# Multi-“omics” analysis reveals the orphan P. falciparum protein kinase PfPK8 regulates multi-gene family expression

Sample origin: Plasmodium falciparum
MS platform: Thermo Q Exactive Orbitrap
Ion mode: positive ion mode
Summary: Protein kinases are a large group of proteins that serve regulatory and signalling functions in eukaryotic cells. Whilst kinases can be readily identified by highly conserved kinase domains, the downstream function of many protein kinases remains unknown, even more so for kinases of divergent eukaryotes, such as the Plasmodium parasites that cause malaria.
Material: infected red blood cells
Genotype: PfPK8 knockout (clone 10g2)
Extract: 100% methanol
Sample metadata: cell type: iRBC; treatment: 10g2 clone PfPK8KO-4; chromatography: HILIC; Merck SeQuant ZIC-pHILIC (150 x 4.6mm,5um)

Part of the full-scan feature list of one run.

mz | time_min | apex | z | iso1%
146.980 | 10.77 | 5.0e5 | - | -
232.154 | 10.77 | 2.3e5 | - | -
507.187 | 10.77 | 2.1e5 | - | -
194.085 | 10.77 | 1.8e5 | - | -
417.198 | 10.77 | 1.8e5 | - | -
241.155 | 10.77 | 1.6e5 | - | -
334.185 | 10.77 | 1.6e5 | - | -
228.269 | 10.77 | 1.5e5 | - | -
132.066 | 10.79 | 2.5e5 | - | -
283.070 | 10.79 | 1.7e5 | - | -
100.112 | 10.79 | 1.7e5 | - | -
763.603 | 10.81 | 3.1e5 | - | -
748.578 | 10.81 | 2.6e5 | - | -
101.071 | 10.81 | 2.1e5 | - | -
132.086 | 10.81 | 1.5e5 | - | -
253.121 | 10.81 | 1.2e5 | - | -
422.178 | 10.82 | 1.1e6 | 1 | 19
760.585 | 10.82 | 9.8e5 | - | -
813.684 | 10.82 | 9.7e5 | - | -
171.113 | 10.82 | 9.3e5 | 1 | 16
132.090 | 10.82 | 6.8e5 | - | -
221.092 | 10.82 | 3.5e5 | - | -
511.288 | 10.82 | 3.1e5 | - | -
245.149 | 10.82 | 2.4e5 | - | -
339.753 | 10.82 | 2.3e5 | - | -
313.249 | 10.82 | 2.2e5 | - | -
758.567 | 10.82 | 2.1e5 | - | -
133.100 | 10.82 | 1.9e5 | - | -
163.075 | 10.82 | 1.5e5 | - | -
132.141 | 10.82 | 1.4e5 | - | -
282.192 | 10.82 | 1.3e5 | - | -
148.039 | 10.82 | 1.2e5 | - | -
811.668 | 10.84 | 1.3e5 | - | -
745.557 | 10.86 | 2.7e5 | - | -
100.112 | 10.86 | 1.9e5 | - | -
302.565 | 10.86 | 1.6e5 | - | -
281.113 | 10.86 | 1.5e5 | - | -
612.556 | 10.86 | 1.3e5 | - | -
137.046 | 10.87 | 1.2e6 | 1 | 9
263.197 | 10.87 | 6.0e5 | - | -
211.593 | 10.87 | 4.3e5 | - | -
192.598 | 10.87 | 4.1e5 | - | -
154.084 | 10.87 | 4.0e5 | - | -
787.668 | 10.87 | 3.5e5 | - | -
130.966 | 10.87 | 3.4e5 | - | -
400.183 | 10.87 | 2.8e5 | - | -
339.252 | 10.87 | 2.7e5 | - | -
692.522 | 10.87 | 1.5e5 | - | -
291.070 | 10.87 | 1.4e5 | - | -
307.044 | 10.87 | 1.3e5 | - | -
719.541 | 10.89 | 7.3e5 | - | -
463.217 | 10.89 | 3.6e5 | 1 | 37
332.182 | 10.89 | 3.0e5 | - | -
262.148 | 10.89 | 2.0e5 | - | -
769.554 | 10.89 | 1.7e5 | - | -
423.148 | 10.89 | 1.4e5 | - | -
320.171 | 10.89 | 1.3e5 | - | -
112.039 | 10.89 | 1.3e5 | - | -
217.082 | 10.89 | 1.3e5 | - | -
442.256 | 10.90 | 3.4e5 | - | -
276.119 | 10.90 | 2.7e5 | - | -
366.187 | 10.90 | 2.2e5 | - | -
343.190 | 10.92 | 1.7e5 | - | -
996.672 | 10.92 | 1.5e5 | 1 | 63
235.092 | 10.94 | 5.3e5 | - | -
156.077 | 10.94 | 1.6e5 | - | -
297.145 | 10.94 | 1.3e5 | - | -
260.169 | 10.94 | 1.2e5 | - | -
406.170 | 10.95 | 1.0e6 | 1 | 22
349.265 | 10.95 | 6.7e5 | - | -
762.598 | 10.95 | 6.1e5 | - | -
422.144 | 10.95 | 6.1e5 | - | -
319.170 | 10.95 | 3.8e5 | - | -
190.107 | 10.95 | 2.3e5 | - | -
716.521 | 10.95 | 2.2e5 | - | -
546.303 | 10.95 | 2.2e5 | - | -
300.326 | 10.95 | 1.5e5 | - | -
606.554 | 10.95 | 1.4e5 | - | -
640.587 | 10.95 | 1.4e5 | - | -
196.105 | 10.95 | 1.4e5 | - | -
747.573 | 10.97 | 7.2e5 | - | -
744.553 | 10.97 | 5.7e5 | - | -
814.688 | 10.97 | 4.8e5 | - | -
526.874 | 10.97 | 1.6e5 | - | -
454.848 | 10.97 | 1.2e5 | - | -
790.559 | 10.99 | 1.1e6 | - | -
768.552 | 10.99 | 3.6e5 | - | -
124.087 | 10.99 | 3.2e5 | - | -
720.548 | 10.99 | 2.8e5 | 1 | 37
340.316 | 10.99 | 2.2e5 | - | -
100.112 | 10.99 | 1.9e5 | - | -
220.629 | 10.99 | 1.9e5 | - | -
471.220 | 10.99 | 1.6e5 | - | -
145.133 | 10.99 | 1.5e5 | - | -
244.174 | 10.99 | 1.3e5 | - | -
704.578 | 10.99 | 1.2e5 | - | -
171.102 | 11.00 | 2.3e5 | - | -
742.536 | 11.00 | 2.3e5 | - | -
462.232 | 11.00 | 2.2e5 | - | -
347.249 | 11.00 | 1.7e5 | - | -
133.072 | 11.00 | 1.6e5 | - | -
204.123 | 11.02 | 1.2e6 | 1 | 9
734.569 | 11.02 | 4.5e5 | - | -
761.588 | 11.02 | 4.5e5 | - | -
790.629 | 11.02 | 3.0e5 | - | -
883.610 | 11.02 | 2.6e5 | - | -
115.075 | 11.02 | 1.9e5 | - | -
786.599 | 11.02 | 1.8e5 | - | -
531.241 | 11.02 | 1.5e5 | - | -
733.556 | 11.02 | 1.5e5 | - | -
227.114 | 11.04 | 1.3e6 | 1 | 11
144.982 | 11.04 | 9.1e5 | - | -
161.091 | 11.04 | 8.1e5 | - | -
166.050 | 11.04 | 5.5e5 | - | -
221.113 | 11.04 | 3.4e5 | - | -
206.139 | 11.04 | 2.3e5 | - | -
114.055 | 11.04 | 2.1e5 | - | -
412.711 | 11.04 | 2.1e5 | - | -
146.165 | 11.04 | 1.8e5 | - | -
378.212 | 11.04 | 1.7e5 | - | -
189.160 | 11.04 | 1.7e5 | - | -
276.196 | 11.04 | 1.6e5 | - | -
244.264 | 11.04 | 1.3e5 | - | -
770.566 | 11.04 | 1.2e5 | - | -
199.071 | 11.04 | 1.2e5 | - | -
218.139 | 11.04 | 1.2e5 | - | -
412.183 | 11.05 | 1.5e5 | - | -
455.250 | 11.05 | 1.5e5 | - | -
215.128 | 11.05 | 1.3e5 | - | -
439.182 | 11.07 | 6.3e5 | 1 | 32
453.276 | 11.07 | 1.9e5 | - | -
349.767 | 11.10 | 2.8e5 | - | -
703.575 | 11.14 | 2.6e5 | - | -
217.069 | 11.14 | 2.2e5 | - | -
461.164 | 11.14 | 2.1e5 | - | -
269.111 | 11.14 | 1.6e5 | - | -
453.411 | 11.14 | 1.5e5 | - | -
358.234 | 11.14 | 1.5e5 | - | -
295.129 | 11.15 | 2.6e5 | - | -
327.167 | 11.15 | 1.6e5 | - | -
247.129 | 11.17 | 7.4e5 | - | -
398.203 | 11.17 | 4.6e5 | 1 | 25
201.123 | 11.17 | 1.2e5 | - | -
880.591 | 11.17 | 1.2e5 | - | -
298.151 | 11.18 | 1.3e6 | - | -
356.143 | 11.18 | 6.7e5 | 1 | 14
191.103 | 11.18 | 5.5e5 | - | -
340.216 | 11.18 | 5.1e5 | - | -
743.540 | 11.18 | 1.3e5 | - | -
218.113 | 11.18 | 1.2e5 | - | -
223.097 | 11.20 | 3.9e5 | - | -
132.091 | 11.20 | 3.4e5 | - | -
372.117 | 11.20 | 3.0e5 | - | -
177.076 | 11.20 | 2.2e5 | - | -
786.164 | 11.24 | 3.0e5 | - | -
362.216 | 11.24 | 1.2e5 | - | -
299.154 | 11.25 | 1.9e5 | - | -
212.079 | 11.25 | 1.8e5 | 1 | 23
326.181 | 11.25 | 1.4e5 | - | -
244.129 | 11.25 | 1.3e5 | - | -
154.084 | 11.27 | 4.0e5 | - | -
151.097 | 11.27 | 3.7e5 | - | -
248.149 | 11.27 | 2.3e5 | - | -
100.112 | 11.27 | 2.1e5 | - | -
159.149 | 11.27 | 2.0e5 | - | -
996.673 | 11.27 | 1.6e5 | - | -
143.070 | 11.27 | 1.4e5 | - | -
370.701 | 11.27 | 1.3e5 | - | -
854.572 | 11.27 | 1.2e5 | - | -
176.066 | 11.27 | 1.2e5 | - | -
263.196 | 11.29 | 3.3e5 | - | -
465.256 | 11.29 | 2.0e5 | - | -
133.100 | 11.29 | 1.2e5 | - | -
187.085 | 11.30 | 2.3e5 | - | -
340.805 | 11.30 | 1.7e5 | - | -
515.225 | 11.33 | 8.2e5 | - | -
132.091 | 11.33 | 4.9e5 | - | -
132.116 | 11.33 | 2.0e5 | - | -
187.090 | 11.35 | 6.2e5 | - | -
362.192 | 11.35 | 1.9e5 | - | -
258.116 | 11.37 | 1.7e5 | - | -
378.131 | 11.37 | 1.5e5 | - | -
497.272 | 11.37 | 1.4e5 | - | -
343.190 | 11.37 | 1.4e5 | - | -
392.203 | 11.37 | 1.3e5 | - | -
537.207 | 11.37 | 1.2e5 | - | -
242.284 | 11.38 | 5.5e5 | 1 | 19
791.563 | 11.38 | 5.1e5 | - | -
340.304 | 11.38 | 4.4e5 | - | -
132.112 | 11.38 | 4.1e5 | - | -
194.118 | 11.38 | 3.2e5 | - | -
516.228 | 11.38 | 2.6e5 | - | -
735.572 | 11.38 | 2.1e5 | - | -
261.108 | 11.38 | 1.9e5 | - | -
462.851 | 11.38 | 1.4e5 | - | -
342.259 | 11.38 | 1.4e5 | - | -
260.149 | 11.40 | 5.7e5 | - | -
674.351 | 11.40 | 3.7e5 | 1 | 35
581.341 | 11.40 | 3.4e5 | 1 | 43
224.128 | 11.40 | 3.2e5 | - | -
